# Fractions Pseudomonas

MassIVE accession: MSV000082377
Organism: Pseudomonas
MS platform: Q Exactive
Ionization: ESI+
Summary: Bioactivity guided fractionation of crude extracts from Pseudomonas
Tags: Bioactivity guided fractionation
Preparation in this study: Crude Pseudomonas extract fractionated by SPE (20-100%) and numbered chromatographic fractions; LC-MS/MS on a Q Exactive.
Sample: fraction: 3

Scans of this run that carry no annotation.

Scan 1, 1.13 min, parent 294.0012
strong (>30%): 266.006
medium (5-30%): 222.017 238.011 247.995
weak (<5%): 294.002

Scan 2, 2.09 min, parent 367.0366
strong (>30%): 349.026 367.036
medium (5-30%): 289.059 303.038 321.026
weak (<5%): 83.039 94.865 113.957 128.868 263.043 280.004 310.910 331.014

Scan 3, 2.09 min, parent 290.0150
strong (>30%): 208.043
medium (5-30%): 120.044 178.032
weak (<5%): 190.032

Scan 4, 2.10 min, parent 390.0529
strong (>30%): 349.026 367.036
medium (5-30%): 280.004 289.058 303.042 321.027
weak (<5%): 263.044 282.019 305.017 316.046 323.046 331.015

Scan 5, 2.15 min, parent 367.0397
strong (>30%): 232.004 349.026 365.021 367.038
medium (5-30%): 158.025 247.018 265.991 277.988 279.037 289.059 303.021 321.010 321.037 339.023
weak (<5%): 261.027 263.044 280.005 347.011

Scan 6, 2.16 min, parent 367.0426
strong (>30%): 232.004 349.026 365.021 367.039
medium (5-30%): 158.026 247.020 261.029 265.992 277.988 279.038 289.061 303.023 321.013 339.021 347.012
weak (<5%): 321.044 323.048 331.015

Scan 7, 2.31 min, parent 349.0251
strong (>30%): 321.027 349.025
medium (5-30%): 238.011 261.028 263.042 277.026 277.059 279.037 280.003 282.018 289.058 303.039 323.046
weak (<5%): 198.035 198.110 305.033 316.044 331.015

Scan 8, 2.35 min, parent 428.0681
strong (>30%): 349.025 367.036
medium (5-30%): 321.028 369.031
weak (<5%): 289.058 303.038

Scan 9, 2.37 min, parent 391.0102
strong (>30%): 368.039 391.014
medium (5-30%): 88.039 121.028 149.023 199.986 350.028
weak (<5%): 134.027 136.042 146.027 165.999 192.065 226.053 258.021 264.046 268.908 290.060 367.037

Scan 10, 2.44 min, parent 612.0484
strong (>30%): 389.018 490.043 594.037
medium (5-30%): 475.000
weak (<5%): 254.113 407.028 447.006 548.041

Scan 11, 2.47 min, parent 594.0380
strong (>30%): 475.000 490.044 594.039
medium (5-30%): 367.034 389.019 447.004 474.020 548.045
weak (<5%): 104.091 242.934 338.804 475.787

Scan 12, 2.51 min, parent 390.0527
strong (>30%): 367.036
medium (5-30%): 263.043 289.057 321.027 349.025
weak (<5%): 280.003 323.046

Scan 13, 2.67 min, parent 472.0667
strong (>30%): 136.043 222.022
medium (5-30%): 88.022 134.027 160.063 173.071 174.079 223.057 305.058 334.086 472.067
weak (<5%): 90.037 206.051 219.989 321.035 335.093 337.031 397.034

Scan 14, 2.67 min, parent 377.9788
strong (>30%): 289.009
medium (5-30%): 307.020 320.999 333.989
weak (<5%): 82.066 146.060 300.001 301.010

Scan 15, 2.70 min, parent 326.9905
strong (>30%): 326.990
medium (5-30%): 128.053 130.048 208.042

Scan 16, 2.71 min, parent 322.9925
strong (>30%): 202.992
medium (5-30%): 115.037 203.976 231.027 232.004
weak (<5%): 185.965 201.040

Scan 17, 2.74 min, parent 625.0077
strong (>30%): 168.009 229.017 400.969 417.971
medium (5-30%): 200.014 304.942 606.996
weak (<5%): 203.949 213.956 271.944 367.989 373.982 461.977

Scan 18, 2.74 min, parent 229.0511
strong (>30%): 121.048 181.031 211.041 229.052
medium (5-30%): 120.044 193.031
weak (<5%): 179.035 180.027 209.046

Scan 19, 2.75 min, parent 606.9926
strong (>30%): 229.017 400.969
medium (5-30%): 168.009 200.014 606.997

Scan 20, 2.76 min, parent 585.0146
strong (>30%): 289.009 333.989 378.987
medium (5-30%): 206.027 274.993 277.939 293.004 294.943 295.950 301.009 307.018 320.999
weak (<5%): 208.043 276.931 298.993 300.002 332.981 377.980

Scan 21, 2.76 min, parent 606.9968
strong (>30%): 229.017 400.969
medium (5-30%): 168.009 200.014 606.994
weak (<5%): 418.980

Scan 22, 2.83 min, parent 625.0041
strong (>30%): 168.009 229.017 400.969 417.971
medium (5-30%): 200.014 304.941 607.000
weak (<5%): 203.948 213.956 271.944 306.940 461.977

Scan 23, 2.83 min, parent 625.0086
strong (>30%): 168.009 229.017 400.969 417.972
medium (5-30%): 200.014 203.948 304.941 606.997
weak (<5%): 271.945

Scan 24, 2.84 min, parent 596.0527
strong (>30%): 389.018 578.042
medium (5-30%): 476.996 490.043
weak (<5%): 108.996 278.911 342.147 371.007 407.028 514.557 529.865 540.104

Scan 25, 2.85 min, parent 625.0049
strong (>30%): 168.009 229.017 400.969 417.972
medium (5-30%): 200.014 304.941 606.999
weak (<5%): 203.948 213.956 355.969 418.030 418.979

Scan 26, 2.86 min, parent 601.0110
strong (>30%): 289.009 333.989
medium (5-30%): 276.931 293.003 294.942 300.002 305.004 307.019 321.000 349.984 394.981 481.953
weak (<5%): 146.059 206.029 274.994 301.009 330.035 331.992

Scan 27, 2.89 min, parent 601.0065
strong (>30%): 289.009 333.988
medium (5-30%): 276.931 294.942 305.004 307.020 320.998 349.984 394.981 481.950
weak (<5%): 274.993 289.040 293.003 293.935 300.001 301.009 370.409 395.989

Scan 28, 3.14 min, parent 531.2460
strong (>30%): 143.086 287.098
medium (5-30%): 153.041 209.132 227.143 245.154
weak (<5%): 99.044 131.085 145.101

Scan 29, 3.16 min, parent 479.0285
strong (>30%): 208.043 461.018
medium (5-30%): 137.006 206.026 222.022 240.033 479.028
weak (<5%): 178.032 194.027 224.038 241.040 242.048 254.048 262.053 272.058 348.105 433.086 461.073

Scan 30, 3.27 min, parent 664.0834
strong (>30%): 439.036
medium (5-30%): 369.048 391.015 409.024 421.025
weak (<5%): 190.032 351.039 441.035 457.044
